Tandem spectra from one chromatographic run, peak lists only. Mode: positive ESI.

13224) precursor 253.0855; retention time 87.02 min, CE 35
moz = np.array([123.0341, 129.0395, 150.9731, 152.1312, 169.1992, 175.0500, 179.1458, 185.0865, 195.0328, 197.1384, 207.2545, 211.1430, 217.1736, 225.1758, 232.1805, 235.1429, 238.0078])
rel_int = np.array([5, 9, 100, 8, 5, 9, 4, 4, 6, 12, 5, 13, 11, 12, 6, 41, 14])

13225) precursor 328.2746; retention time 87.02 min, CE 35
moz = np.array([128.9622, 143.0057, 213.0930, 214.0840, 249.2644, 250.2936, 282.2332, 292.3518, 308.7248, 310.2989])
rel_int = np.array([4, 5, 5, 7, 4, 8, 6, 6, 4, 100])

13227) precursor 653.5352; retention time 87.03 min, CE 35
moz = np.array([265.2937, 403.3135, 523.5453, 607.3735, 617.2618, 634.8224, 635.6464])
rel_int = np.array([4, 5, 5, 7, 4, 28, 100])

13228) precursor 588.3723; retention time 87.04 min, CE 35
moz = np.array([227.0856, 311.1109, 365.3416, 381.3873, 383.3038, 399.4135, 483.4188, 535.3194, 542.7009, 552.8001, 553.4753, 569.7214, 570.5550, 571.2956])
rel_int = np.array([10, 5, 4, 28, 25, 82, 4, 25, 4, 28, 100, 23, 15, 16])

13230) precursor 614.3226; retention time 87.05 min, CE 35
moz = np.array([223.0019, 252.1557, 254.1129, 287.2228, 311.0818, 326.7646, 337.3740, 361.0601, 367.2205, 379.2665, 385.4099, 393.4141, 404.2808, 463.2398, 465.6733, 469.8185, 493.3868, 497.4655, 532.8065, 540.0932, 546.1023, 550.4247, 555.3727, 556.6512, 558.6552, 567.2673, 568.2313, 569.4902, 571.8377, 575.9926, 577.5712, 582.4083, 585.4714, 595.4297, 596.3189, 597.1603])
rel_int = np.array([15, 11, 12, 15, 16, 22, 14, 12, 26, 13, 10, 11, 12, 11, 12, 14, 22, 14, 14, 12, 10, 12, 11, 10, 14, 12, 21, 23, 14, 18, 10, 10, 11, 80, 100, 27])

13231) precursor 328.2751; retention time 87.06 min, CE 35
moz = np.array([213.1970, 214.2523, 250.2471, 282.2423, 292.2860, 309.2249, 310.2930])
rel_int = np.array([4, 5, 8, 8, 4, 19, 100])

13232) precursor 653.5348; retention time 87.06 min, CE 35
moz = np.array([265.2977, 403.3474, 615.0241, 617.2486, 634.8663, 635.6389, 636.7131])
rel_int = np.array([6, 6, 4, 5, 31, 100, 4])

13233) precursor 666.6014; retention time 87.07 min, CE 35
moz = np.array([262.1599, 309.3563, 324.2817, 334.2399, 339.3409, 352.8322, 371.2954, 374.8092, 459.7811, 477.9694, 480.2960, 491.3036, 495.4462, 515.8547, 524.8741, 571.0552, 572.1164, 573.9980, 578.0060, 581.3828, 586.2116, 592.5015, 612.5354, 619.9366, 624.8197, 629.2657, 630.2979, 631.7426, 634.2741, 639.6776, 642.8719, 648.3856, 649.5574, 650.9013, 658.3754, 663.9620])
rel_int = np.array([8, 11, 10, 20, 8, 12, 18, 10, 9, 9, 9, 7, 10, 15, 12, 8, 8, 8, 20, 7, 12, 8, 9, 32, 14, 22, 8, 10, 18, 12, 26, 100, 45, 8, 9, 11])

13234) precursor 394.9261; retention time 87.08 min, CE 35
moz = np.array([298.1445, 300.1775, 301.2736, 302.2780, 307.3201, 317.8565, 333.3749, 337.2567, 348.2992, 349.3282, 351.2565, 353.3020, 376.2426, 377.3026])
rel_int = np.array([5, 5, 8, 17, 5, 4, 7, 10, 100, 23, 7, 5, 23, 77])

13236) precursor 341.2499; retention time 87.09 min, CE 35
moz = np.array([121.0683, 135.0079, 245.1448, 247.2382, 305.3189, 323.2133])
rel_int = np.array([4, 5, 4, 9, 4, 100])

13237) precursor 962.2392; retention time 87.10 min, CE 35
moz = np.array([361.2514, 391.2755, 438.9010, 460.2986, 486.0356, 525.5778, 549.4803, 599.0756, 603.8054, 631.4159, 636.5612, 654.5767, 709.6036, 864.9921, 891.9100, 898.3886, 903.0882, 906.0126, 916.9851, 917.9577, 919.1146, 925.4476, 926.5324, 934.3120, 943.6321])
rel_int = np.array([28, 33, 11, 5, 30, 62, 13, 17, 11, 80, 13, 100, 21, 52, 15, 21, 34, 26, 21, 19, 26, 66, 11, 18, 63])

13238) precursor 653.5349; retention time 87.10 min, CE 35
moz = np.array([389.3042, 469.4633, 599.6807, 634.3669, 635.0383, 635.6441, 636.6581])
rel_int = np.array([5, 4, 4, 8, 29, 100, 7])

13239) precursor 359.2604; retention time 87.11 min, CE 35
moz = np.array([251.3123, 265.2695, 314.3908, 323.3336, 340.4143, 341.2974])
rel_int = np.array([21, 7, 5, 5, 56, 100])

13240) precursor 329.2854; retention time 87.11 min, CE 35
moz = np.array([97.0905, 131.0505, 171.1618, 225.1464, 249.2932, 250.7621, 252.9493, 283.2844, 288.0300, 293.2410, 297.2418, 301.1434, 311.3399, 312.1232])
rel_int = np.array([6, 6, 4, 4, 4, 8, 17, 8, 9, 5, 6, 6, 100, 4])

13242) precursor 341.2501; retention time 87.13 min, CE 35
moz = np.array([121.0926, 135.0566, 247.2395, 323.2668])
rel_int = np.array([5, 4, 7, 100])

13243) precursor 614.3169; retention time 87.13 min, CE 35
moz = np.array([229.0150, 286.9958, 328.8113, 337.3381, 347.1387, 379.3455, 381.2466, 383.0234, 409.4967, 411.2480, 415.2256, 420.4417, 441.3671, 442.7729, 453.1814, 471.7340, 479.3586, 483.3899, 484.3257, 515.2377, 531.6810, 555.2442, 564.5167, 567.1959, 567.9809, 571.3959, 573.1249, 579.1076, 581.6606, 582.9280, 590.4462, 591.6561, 595.6059, 596.2978, 597.7416, 600.0632])
rel_int = np.array([8, 13, 15, 7, 9, 8, 6, 9, 15, 7, 8, 6, 10, 9, 7, 20, 7, 7, 16, 7, 9, 37, 7, 17, 36, 11, 20, 30, 10, 21, 6, 30, 56, 100, 12, 8])

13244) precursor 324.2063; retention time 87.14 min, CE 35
moz = np.array([268.2094])
rel_int = np.array([100])

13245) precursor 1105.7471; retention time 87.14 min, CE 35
moz = np.array([472.7138, 541.3745, 711.5192, 718.7775, 726.8236, 737.7928, 767.7888, 795.9294, 809.7416, 832.7393, 834.6470, 849.0925, 1014.7157, 1023.1584, 1039.8821, 1058.3392, 1087.6039, 1089.4668, 1090.5361])
rel_int = np.array([42, 44, 52, 9, 25, 29, 51, 36, 100, 47, 70, 44, 54, 55, 24, 24, 72, 42, 58])

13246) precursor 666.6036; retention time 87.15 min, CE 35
moz = np.array([346.9937, 375.1143, 394.2224, 404.4879, 411.3478, 429.7888, 434.4188, 438.8253, 445.4567, 446.5279, 451.9424, 457.4821, 494.0975, 499.8569, 580.7770, 589.0637, 594.6058, 595.3909, 606.1972, 607.1558, 610.5887, 611.4985, 612.8063, 616.7256, 620.1000, 622.8579, 625.2774, 625.8972, 629.2067, 635.0773, 638.7103, 639.7242, 642.0157, 648.0758, 648.8005, 649.5306])
rel_int = np.array([16, 11, 9, 9, 12, 31, 16, 19, 13, 23, 10, 17, 18, 18, 17, 19, 12, 11, 23, 25, 11, 26, 9, 9, 39, 22, 23, 9, 9, 11, 12, 14, 9, 24, 100, 25])

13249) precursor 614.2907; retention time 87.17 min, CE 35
moz = np.array([191.0188, 297.1703, 309.2906, 351.2443, 365.4248, 367.3739, 411.3469, 413.2787, 423.4703, 424.3582, 427.3323, 441.4379, 447.4424, 463.3214, 468.4637, 495.1734, 500.9537, 519.2853, 523.5522, 532.0548, 533.2982, 553.0205, 554.7672, 567.5853, 568.2044, 569.2289, 573.1268, 578.1689, 578.9162, 581.7624, 582.9044, 594.0981, 595.6964, 596.4470, 597.3220, 599.6676])
rel_int = np.array([11, 8, 14, 15, 11, 13, 13, 10, 11, 10, 10, 13, 12, 20, 10, 11, 10, 20, 17, 9, 9, 16, 24, 39, 9, 14, 35, 14, 9, 19, 15, 8, 75, 100, 18, 10])

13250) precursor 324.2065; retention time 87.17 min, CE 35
moz = np.array([268.1472])
rel_int = np.array([100])

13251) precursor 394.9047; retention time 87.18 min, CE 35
moz = np.array([302.3528, 348.3571, 349.4089, 350.1566, 359.3156, 376.3104, 377.3422])
rel_int = np.array([14, 100, 18, 6, 6, 26, 47])

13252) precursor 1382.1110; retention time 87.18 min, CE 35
moz = np.array([845.6906, 1292.3973, 1344.2932, 1363.5217, 1382.1316])
rel_int = np.array([16, 22, 80, 37, 100])

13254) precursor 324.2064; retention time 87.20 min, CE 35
moz = np.array([268.1972])
rel_int = np.array([100])

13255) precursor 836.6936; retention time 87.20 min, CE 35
moz = np.array([350.8453, 565.5567, 589.8279, 599.6374, 617.7693, 672.9833, 678.6871, 696.6161, 708.4765, 736.6948, 759.3506, 781.0996, 790.3221, 793.4689, 818.3463, 819.4261])
rel_int = np.array([5, 6, 5, 8, 4, 5, 7, 35, 7, 100, 9, 8, 4, 4, 11, 9])

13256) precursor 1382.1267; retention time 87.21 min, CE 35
moz = np.array([530.4388, 833.2140, 1013.7792, 1105.4454, 1126.4656, 1363.3171, 1364.3474, 1382.1121])
rel_int = np.array([27, 25, 44, 17, 8, 21, 100, 19])

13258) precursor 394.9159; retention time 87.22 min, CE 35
moz = np.array([261.2682, 281.1641, 293.3326, 302.3282, 334.4122, 336.6823, 339.2667, 348.3794, 349.3640, 354.4396, 358.8266, 376.2744, 377.3757, 386.1511])
rel_int = np.array([6, 4, 7, 13, 5, 6, 4, 100, 34, 5, 8, 42, 59, 5])

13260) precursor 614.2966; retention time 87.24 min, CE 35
moz = np.array([248.9290, 301.1369, 309.2068, 331.1037, 351.2864, 391.4268, 401.2727, 407.2938, 412.2070, 441.3220, 449.3478, 497.1845, 499.5010, 506.6942, 509.7305, 518.4011, 526.9374, 535.3461, 539.3835, 543.2259, 549.7101, 553.0579, 567.9193, 568.6255, 569.5457, 571.9843, 572.7903, 582.5768, 584.4104, 585.2283, 595.6779, 596.6018, 597.5080, 599.6458, 602.3259, 604.7893])
rel_int = np.array([12, 16, 10, 13, 9, 12, 7, 8, 8, 15, 9, 16, 8, 10, 12, 8, 8, 13, 27, 7, 9, 11, 32, 14, 8, 12, 18, 12, 8, 12, 70, 100, 33, 11, 8, 14])

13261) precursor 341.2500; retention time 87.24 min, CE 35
moz = np.array([135.0928, 307.2358, 325.3248])
rel_int = np.array([5, 9, 100])

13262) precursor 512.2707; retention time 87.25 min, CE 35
moz = np.array([214.2364, 243.8721, 257.1276, 258.1701, 268.9808, 270.9961, 277.1400, 286.3052, 330.3278, 391.0353, 394.4148, 410.4280, 411.0353, 413.0187, 448.5205, 449.4411, 452.9131, 466.2216, 467.5148, 470.8439, 472.3599, 475.4706, 476.2352, 481.5247, 484.5309, 486.6675, 490.9572, 494.3922, 495.1850, 503.7509])
rel_int = np.array([5, 5, 4, 9, 10, 4, 5, 4, 5, 14, 7, 5, 4, 5, 5, 9, 18, 11, 4, 4, 6, 20, 7, 9, 6, 7, 4, 100, 31, 9])

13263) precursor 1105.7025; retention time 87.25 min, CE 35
moz = np.array([533.0925, 750.0466, 789.5560, 817.8499, 851.3353, 917.0829, 935.4019, 1038.0687, 1048.2521, 1060.1030, 1061.6206, 1083.3933, 1087.2604, 1088.1484, 1099.2219])
rel_int = np.array([10, 26, 20, 59, 45, 21, 20, 20, 54, 100, 12, 34, 35, 41, 56])

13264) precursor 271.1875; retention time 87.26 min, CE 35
moz = np.array([123.0349, 133.0309, 134.9740, 141.1771, 147.0816, 155.1179, 156.8332, 160.9616, 164.8589, 171.0852, 177.2186, 178.9503, 183.0986, 185.0865, 189.0842, 197.0260, 209.1093, 211.0806, 213.0600, 214.8108, 225.2015, 226.1011, 229.1625, 229.9715, 234.9955, 238.9062, 243.2000, 247.8075, 250.3153, 253.1219, 254.1709])
rel_int = np.array([5, 4, 14, 4, 20, 5, 4, 7, 8, 13, 6, 9, 8, 8, 6, 11, 6, 8, 12, 10, 17, 5, 14, 24, 17, 16, 11, 8, 10, 100, 6])

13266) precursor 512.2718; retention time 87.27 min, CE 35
moz = np.array([204.9432, 256.2229, 262.0786, 271.9104, 286.8893, 301.7811, 324.2362, 325.2599, 331.3337, 344.0121, 375.1795, 396.1749, 415.8984, 423.5125, 431.3520, 433.9486, 455.2594, 463.3025, 466.4194, 476.3289, 477.5809, 484.2075, 485.2758, 490.3301, 491.9388, 493.1253, 494.3391, 495.2402, 503.0151, 504.1185])
rel_int = np.array([4, 7, 6, 6, 4, 11, 6, 18, 6, 4, 5, 7, 5, 12, 8, 7, 6, 11, 17, 12, 11, 5, 6, 11, 13, 19, 100, 20, 6, 7])

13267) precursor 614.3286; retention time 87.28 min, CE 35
moz = np.array([256.0322, 287.3477, 317.2738, 325.0655, 335.0636, 351.8908, 362.7932, 365.0629, 373.3635, 381.1033, 411.7427, 463.5335, 468.3757, 481.5782, 493.2931, 512.4642, 513.6838, 516.6253, 529.3391, 543.1827, 550.4328, 553.2801, 554.6201, 556.0777, 559.5741, 565.6061, 567.4636, 568.4836, 578.3691, 582.4648, 587.0577, 588.0062, 595.5734, 596.4466, 597.4596, 604.7836])
rel_int = np.array([21, 7, 7, 10, 6, 9, 7, 8, 9, 6, 13, 16, 6, 7, 8, 11, 11, 8, 15, 6, 7, 18, 8, 19, 6, 6, 24, 29, 38, 18, 21, 9, 100, 83, 21, 15])

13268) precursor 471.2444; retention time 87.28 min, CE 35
moz = np.array([176.8855, 218.0798, 299.2052, 365.7664, 426.8614, 430.0713, 446.7339, 453.3465, 462.1945])
rel_int = np.array([10, 38, 4, 4, 5, 100, 12, 20, 5])

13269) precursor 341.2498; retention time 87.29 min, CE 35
moz = np.array([301.0430, 307.3303, 314.3865, 325.3131])
rel_int = np.array([5, 9, 14, 100])

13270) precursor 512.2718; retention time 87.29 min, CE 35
moz = np.array([159.8867, 179.1435, 222.9790, 234.2823, 253.3181, 265.1612, 267.2911, 285.1862, 293.0475, 299.2636, 309.2820, 311.1024, 312.3484, 353.2592, 381.7178, 383.2928, 391.2831, 412.4661, 423.8786, 428.1906, 435.3762, 450.8038, 453.3391, 455.2325, 456.9323, 459.0494, 467.0688, 477.9156, 482.5231, 485.9995, 494.5975, 495.5085, 496.5119, 497.3856, 504.3055, 504.9562])
rel_int = np.array([9, 9, 8, 9, 15, 7, 12, 7, 12, 16, 9, 10, 14, 11, 18, 7, 8, 7, 23, 8, 14, 13, 9, 9, 7, 7, 8, 10, 19, 20, 71, 100, 18, 7, 25, 10])

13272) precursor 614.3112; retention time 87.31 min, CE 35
moz = np.array([221.2523, 305.8811, 309.1309, 311.3281, 331.1671, 371.3113, 381.4022, 383.4087, 391.3973, 415.1185, 416.0989, 421.1147, 423.2971, 424.3128, 445.2019, 463.2667, 464.2166, 478.7496, 509.3405, 515.5466, 525.4095, 528.6521, 535.8011, 554.8963, 566.6481, 567.5273, 568.6242, 571.3422, 577.4058, 581.4973, 582.4703, 590.8517, 595.0875, 595.8093, 596.5749, 597.2584])
rel_int = np.array([25, 13, 11, 13, 14, 11, 16, 10, 11, 11, 11, 13, 11, 11, 13, 11, 14, 14, 13, 17, 22, 21, 33, 21, 16, 42, 29, 16, 31, 15, 11, 35, 24, 76, 100, 40])

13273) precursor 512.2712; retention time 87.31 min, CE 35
moz = np.array([181.8570, 228.2739, 266.0743, 323.9895, 324.8757, 329.1375, 330.2322, 335.1243, 354.3798, 365.6717, 390.9426, 395.3132, 398.1691, 401.2878, 415.4610, 420.0763, 424.3883, 427.2884, 442.1486, 449.3168, 453.4910, 455.1835, 465.0698, 467.2630, 484.5212, 487.2007, 493.2586, 494.5176])
rel_int = np.array([9, 5, 4, 4, 7, 5, 13, 8, 6, 6, 6, 5, 11, 6, 5, 4, 5, 5, 6, 5, 7, 12, 6, 15, 16, 4, 18, 100])

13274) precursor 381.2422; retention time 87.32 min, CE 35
moz = np.array([340.0142, 363.2155, 364.1937])
rel_int = np.array([6, 100, 5])

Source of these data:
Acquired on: LTQ-FT (Thermo Fisher Scientific)
This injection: blank injection
Data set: LC-MS analysis of parsley
